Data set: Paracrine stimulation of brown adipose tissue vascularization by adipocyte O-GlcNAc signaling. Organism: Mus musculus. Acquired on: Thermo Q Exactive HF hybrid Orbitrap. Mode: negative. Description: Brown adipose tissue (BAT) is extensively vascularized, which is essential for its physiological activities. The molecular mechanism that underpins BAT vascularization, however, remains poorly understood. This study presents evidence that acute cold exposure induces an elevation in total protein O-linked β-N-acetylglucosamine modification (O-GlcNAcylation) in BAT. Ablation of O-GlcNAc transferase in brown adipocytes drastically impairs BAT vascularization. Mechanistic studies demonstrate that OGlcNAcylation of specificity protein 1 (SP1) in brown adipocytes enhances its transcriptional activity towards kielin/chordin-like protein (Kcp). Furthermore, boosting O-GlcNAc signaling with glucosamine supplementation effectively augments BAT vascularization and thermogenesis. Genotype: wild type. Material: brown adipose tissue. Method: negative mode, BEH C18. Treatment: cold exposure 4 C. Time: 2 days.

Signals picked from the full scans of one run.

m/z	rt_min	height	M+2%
269.131	9.37	1.5e4	-
163.040	9.37	1.3e4	-
81.297	9.38	3.4e5	-
742.299	9.38	1.1e5	-
324.787	9.38	1.0e5	-
81.298	9.38	9.2e4	-
325.584	9.38	7.0e4	-
81.548	9.38	6.9e4	-
555.273	9.38	4.8e4	-
475.266	9.38	4.7e4	-
325.579	9.38	3.2e4	-
666.060	9.38	3.0e4	-
660.317	9.38	2.3e4	-
370.645	9.38	2.3e4	-
81.549	9.38	1.9e4	-
649.348	9.38	1.7e4	-
410.162	9.39	3.2e5	-
673.361	9.39	2.2e5	-
183.010	9.39	1.5e5	-
383.143	9.39	1.3e5	37
651.377	9.39	1.1e5	-
529.146	9.39	9.9e4	-
741.347	9.39	4.0e4	-
358.645	9.39	3.5e4	-
353.211	9.39	3.3e4	-
604.325	9.39	3.1e4	-
183.013	9.39	3.1e4	-
409.145	9.39	2.2e4	-
519.117	9.39	1.9e4	-
377.198	9.39	1.5e4	-
197.026	9.39	1.4e4	-
81.796	9.39	1.3e4	-
461.159	9.40	3.0e5	4
718.299	9.40	1.6e5	8
575.260	9.40	4.4e4	-
451.130	9.40	4.0e4	-
597.134	9.40	3.1e4	-
129.976	9.40	2.8e4	-
333.220	9.40	2.4e4	-
73.296	9.40	2.3e4	-
271.191	9.40	2.0e4	-
361.162	9.40	1.9e4	-
478.149	9.40	1.5e4	-
469.332	9.41	4.6e4	-
340.250	9.41	2.2e4	-
251.238	9.41	1.6e4	-
455.265	9.41	1.4e4	-
283.228	9.42	2.4e5	-
967.466	9.42	4.2e4	-
422.291	9.42	3.2e4	-
354.210	9.42	2.7e4	-
237.186	9.42	2.3e4	-
338.188	9.42	1.6e4	-
141.019	9.42	1.4e4	-
755.267	9.43	1.0e5	-
96.561	9.43	5.7e4	-
823.253	9.43	2.9e4	-
144.924	9.43	2.5e4	-
393.195	9.43	1.9e4	-
351.254	9.43	1.5e4	-
410.237	9.44	1.9e5	-
538.315	9.44	1.8e5	-
945.485	9.44	1.4e5	-
155.075	9.44	1.2e5	-
154.826	9.44	1.1e5	-
618.248	9.44	6.8e4	-
241.012	9.44	6.2e4	-
590.252	9.44	4.3e4	-
681.300	9.44	4.1e4	-
341.179	9.44	2.7e4	-
619.572	9.44	2.4e4	-
189.077	9.44	1.5e4	-
483.251	9.45	2.0e5	-
152.996	9.45	1.1e5	-
409.236	9.45	5.3e4	-
315.049	9.45	3.1e4	-
654.305	9.45	2.4e4	-
191.020	9.45	2.3e4	-
652.327	9.46	3.4e5	-
663.278	9.46	2.4e5	-
148.824	9.46	2.1e5	-
582.284	9.46	1.4e5	-
424.247	9.46	1.2e5	-
148.826	9.46	5.3e4	-
149.075	9.46	5.2e4	-
731.266	9.46	5.1e4	-
213.186	9.46	2.7e4	-
469.257	9.46	2.1e4	-
653.249	9.46	1.9e4	-
173.118	9.46	1.8e4	-
99.009	9.46	1.4e4	-
628.327	9.47	2.3e5	-
459.252	9.47	1.8e5	-
566.251	9.47	1.5e5	-
558.284	9.47	1.1e5	-
578.289	9.47	4.2e4	-
124.568	9.47	3.6e4	-
315.254	9.47	3.2e4	-
134.895	9.47	1.4e4	-
542.249	9.48	2.2e5	-
604.326	9.48	2.1e5	-
552.272	9.48	1.4e5	-
311.259	9.48	7.7e4	-
570.285	9.48	5.5e4	-
630.304	9.48	4.1e4	-
360.221	9.48	4.0e4	-
634.239	9.48	3.8e4	-
264.160	9.48	3.3e4	-
384.275	9.48	2.7e4	-
609.306	9.48	2.2e4	-
612.317	9.48	2.2e4	-
126.820	9.50	1.4e5	-
367.249	9.50	6.9e4	-
610.239	9.50	6.6e4	-
126.822	9.50	3.3e4	-
433.236	9.50	3.2e4	-
534.283	9.50	2.7e4	-
678.227	9.50	2.0e4	-
575.261	9.51	2.4e5	-
643.249	9.51	8.3e4	-
528.272	9.51	6.1e4	-
299.202	9.51	5.9e4	-
380.281	9.51	4.7e4	-
336.254	9.51	4.1e4	-
343.189	9.51	2.9e4	-
592.250	9.51	2.5e4	-
374.237	9.51	2.3e4	-
530.287	9.51	2.3e4	-
548.299	9.51	2.1e4	-
486.262	9.51	1.8e4	-
345.243	9.52	2.4e5	-
287.201	9.52	1.5e5	-
277.122	9.52	2.7e4	-
119.947	9.52	2.3e4	-
670.337	9.52	2.1e4	-
621.306	9.53	3.1e5	-
356.205	9.53	1.8e5	-
504.273	9.53	1.1e5	-
407.203	9.53	8.5e4	-
146.966	9.53	8.5e4	-
566.289	9.53	6.5e4	-
239.060	9.53	6.0e4	-
634.316	9.53	4.7e4	-
307.204	9.53	4.5e4	-
383.291	9.53	4.3e4	-
475.189	9.53	3.7e4	-
288.953	9.53	2.9e4	-
223.028	9.53	2.2e4	-
462.262	9.53	1.8e4	-
356.940	9.53	1.6e4	-
174.002	9.53	1.6e4	-
404.248	9.54	2.0e5	-
345.210	9.54	1.6e5	-
415.270	9.54	7.1e4	-
481.236	9.54	3.8e4	-
542.288	9.54	3.1e4	-
610.317	9.54	2.8e4	-
220.965	9.54	2.6e4	-
405.241	9.54	1.9e4	-
238.932	9.54	1.5e4	-
248.960	9.55	9.9e4	-
129.976	9.55	7.9e4	-
180.973	9.55	6.5e4	-
102.957	9.55	6.3e4	-
313.250	9.55	6.1e4	-
447.252	9.55	5.5e4	-
316.948	9.55	4.8e4	-
674.292	9.55	4.6e4	-
336.179	9.55	4.4e4	-
379.156	9.55	3.6e4	-
367.244	9.55	2.6e4	-
157.012	9.55	2.5e4	-
104.954	9.55	2.4e4	-
452.278	9.55	2.3e4	-
236.105	9.55	2.1e4	-
204.124	9.55	1.7e4	-
742.540	9.55	1.6e4	-
306.919	9.55	1.4e4	-
321.243	9.56	3.2e5	-
606.302	9.56	1.4e5	-
387.176	9.56	1.0e5	-
518.288	9.56	7.0e4	-
313.275	9.56	5.9e4	-
297.207	9.56	5.0e4	-
586.315	9.56	4.7e4	-
495.273	9.56	4.6e4	-
455.164	9.56	4.2e4	-
457.236	9.56	3.1e4	-
503.410	9.56	2.6e4	-
478.293	9.56	2.5e4	-
528.286	9.56	2.5e4	-
263.201	9.56	2.4e4	-
113.989	9.56	2.2e4	-
594.284	9.56	2.2e4	-
622.337	9.56	2.0e4	-
133.992	9.56	1.9e4	-
898.581	9.56	1.7e4	-
278.184	9.56	1.3e4	-
518.249	9.57	2.4e5	-
433.236	9.57	9.5e4	-
586.238	9.57	7.3e4	-
680.321	9.57	6.0e4	-
112.568	9.57	5.5e4	-
533.288	9.57	5.0e4	-
380.226	9.57	4.1e4	-
505.295	9.57	3.1e4	-
766.542	9.57	2.6e4	-
392.292	9.57	2.4e4	-
526.314	9.57	1.8e4	-
378.241	9.57	1.5e4	-
626.311	9.57	1.5e4	-
93.035	9.57	1.4e4	-
350.270	9.58	6.8e4	-
475.175	9.58	5.7e4	-
694.300	9.58	3.7e4	-
397.158	9.58	2.3e4	-
543.161	9.58	1.8e4	-
354.219	9.58	1.7e4	-
367.249	9.59	3.2e5	12
407.187	9.59	2.8e5	-
323.259	9.59	1.7e5	-
557.289	9.59	8.4e4	-
424.177	9.59	5.8e4	-
341.270	9.59	4.7e4	-
660.254	9.59	4.3e4	-
309.243	9.59	3.1e4	-
701.390	9.59	2.3e4	-
410.291	9.59	1.5e4	-
131.072	9.60	1.8e5	-
84.801	9.60	1.5e5	-
433.259	9.60	1.2e5	-
386.237	9.60	9.6e4	-
342.265	9.60	8.4e4	-
858.537	9.60	7.8e4	-
183.010	9.60	5.8e4	-
412.253	9.60	5.5e4	-
700.307	9.60	5.0e4	-
864.490	9.60	4.8e4	-
84.802	9.60	4.7e4	-
463.226	9.60	4.1e4	-
85.052	9.60	3.2e4	-
339.623	9.60	1.7e4	-
886.471	9.60	1.6e4	-
111.009	9.60	1.5e4	-
662.332	9.61	3.5e5	-
632.320	9.61	3.1e5	6
656.321	9.61	2.3e5	-
504.309	9.61	1.9e5	-
141.085	9.61	1.6e5	-
303.233	9.61	1.3e5	-
239.202	9.61	8.6e4	-
554.302	9.61	4.7e4	-
90.561	9.61	4.5e4	-
653.302	9.61	4.0e4	-
141.087	9.61	3.6e4	-
171.066	9.61	2.5e4	-
578.311	9.61	2.2e4	-
770.509	9.61	2.0e4	-
885.552	9.61	1.7e4	-
447.252	9.62	2.3e5	-
568.266	9.62	1.2e5	-
125.072	9.62	9.8e4	-
434.237	9.62	9.1e4	-
468.333	9.62	4.9e4	-
125.073	9.62	2.9e4	-
486.343	9.62	2.9e4	-
338.778	9.62	2.8e4	-
157.051	9.62	1.5e4	-
544.265	9.63	2.2e5	-
409.307	9.63	1.2e5	-
119.071	9.63	1.2e5	-
828.578	9.63	6.3e4	-
119.073	9.63	3.5e4	-
325.275	9.63	3.4e4	-
355.195	9.63	2.9e4	-
325.239	9.63	2.8e4	-
119.322	9.63	2.4e4	-
343.995	9.63	1.9e4	-
854.595	9.63	1.6e4	-
522.283	9.64	1.4e5	-
529.254	9.64	1.0e5	-
415.226	9.64	7.9e4	-
482.294	9.64	2.9e4	-
636.255	9.64	2.5e4	-
533.288	9.65	1.8e5	-
333.220	9.65	1.7e5	-
296.897	9.65	1.6e5	-
603.479	9.65	1.4e5	-
608.320	9.65	1.0e5	-
299.201	9.65	9.1e4	-
335.217	9.65	5.7e4	-
369.245	9.65	4.4e4	-
190.108	9.65	3.0e4	-
832.601	9.65	2.8e4	-
117.056	9.65	1.8e4	-
136.040	9.65	1.6e4	-
313.238	9.65	1.5e4	-
496.267	9.66	3.4e5	-
680.321	9.66	1.4e5	-
74.313	9.66	1.3e5	-
408.252	9.66	1.3e5	-
74.563	9.66	8.8e4	-
603.320	9.66	2.8e4	-
74.564	9.66	2.6e4	-
215.129	9.66	2.4e4	-
340.257	9.66	2.0e4	-
610.316	9.67	1.0e5	-
120.820	9.67	1.0e5	-
552.309	9.67	7.0e4	-
720.316	9.67	5.0e4	-
458.268	9.67	4.8e4	-
159.066	9.67	2.0e4	-
118.051	9.67	1.8e4	-
126.031	9.67	1.4e4	-
381.232	9.68	2.9e5	-
592.266	9.68	2.7e5	-
131.322	9.68	2.0e5	-
1049.565	9.68	1.6e5	-
523.465	9.68	1.2e5	-
526.314	9.68	1.1e5	-
580.326	9.68	8.9e4	-
424.307	9.68	3.3e4	-
131.073	9.69	1.6e5	-
1025.565	9.69	1.5e5	-
115.320	9.69	1.1e5	-
115.570	9.69	8.9e4	-
528.308	9.69	7.6e4	-
529.280	9.69	6.9e4	-
327.233	9.69	6.8e4	-
962.557	9.70	1.8e5	-
1043.613	9.70	1.2e5	-
391.270	9.70	5.2e4	-
214.049	9.70	4.1e4	-
150.002	9.70	1.8e4	-
1019.614	9.71	2.6e5	-
563.423	9.71	2.2e5	-
141.336	9.71	2.1e5	-
141.087	9.71	1.9e5	-
125.073	9.71	1.1e5	-
125.322	9.71	1.0e5	-
224.069	9.71	9.7e4	-
450.323	9.71	9.5e4	-
196.038	9.71	7.7e4	-
568.266	9.71	7.3e4	-
460.596	9.71	7.0e4	-
501.033	9.71	6.7e4	-
368.281	9.71	5.8e4	-
829.582	9.71	4.7e4	-
215.010	9.71	3.4e4	-
257.227	9.72	1.6e5	-
75.306	9.72	1.5e5	-
538.293	9.72	1.4e5	-
280.236	9.72	1.2e5	-
75.556	9.72	1.0e5	-
302.985	9.72	1.0e5	-
1001.566	9.72	8.5e4	-
233.227	9.72	7.7e4	-
339.254	9.72	7.6e4	-
554.302	9.72	6.7e4	-
938.555	9.72	5.9e4	-
75.557	9.72	3.2e4	-
171.078	9.72	3.2e4	-
233.103	9.72	3.2e4	-
313.217	9.72	2.5e4	-
995.614	9.73	2.5e5	-
632.319	9.73	2.2e5	-
119.073	9.73	2.0e5	-
119.322	9.73	1.7e5	-
475.574	9.73	1.6e5	-
977.568	9.73	1.6e5	-
562.315	9.73	8.4e4	-
208.247	9.73	7.0e4	-
473.417	9.73	6.1e4	-
476.989	9.73	5.4e4	-
149.328	9.73	5.3e4	-
119.324	9.73	5.1e4	-
433.259	9.73	2.6e4	-
425.258	9.74	1.5e5	-
514.293	9.74	1.4e5	-
369.205	9.74	1.0e5	-
367.231	9.74	7.9e4	-
975.549	9.74	7.2e4	-
277.528	9.74	6.9e4	-
583.379	9.74	6.8e4	-
314.216	9.74	6.6e4	-
273.207	9.74	4.3e4	-
417.210	9.74	3.8e4	-
225.186	9.74	3.6e4	-
347.259	9.75	2.0e5	-
323.223	9.75	1.9e5	-
610.263	9.75	1.7e5	73
326.270	9.75	1.5e5	-
127.324	9.75	1.4e5	-
606.341	9.75	1.1e5	-
449.267	9.75	1.0e5	-
369.265	9.75	1.0e5	-
356.226	9.75	7.6e4	-
740.525	9.75	6.9e4	-
277.532	9.75	6.2e4	-
152.996	9.75	5.9e4	-
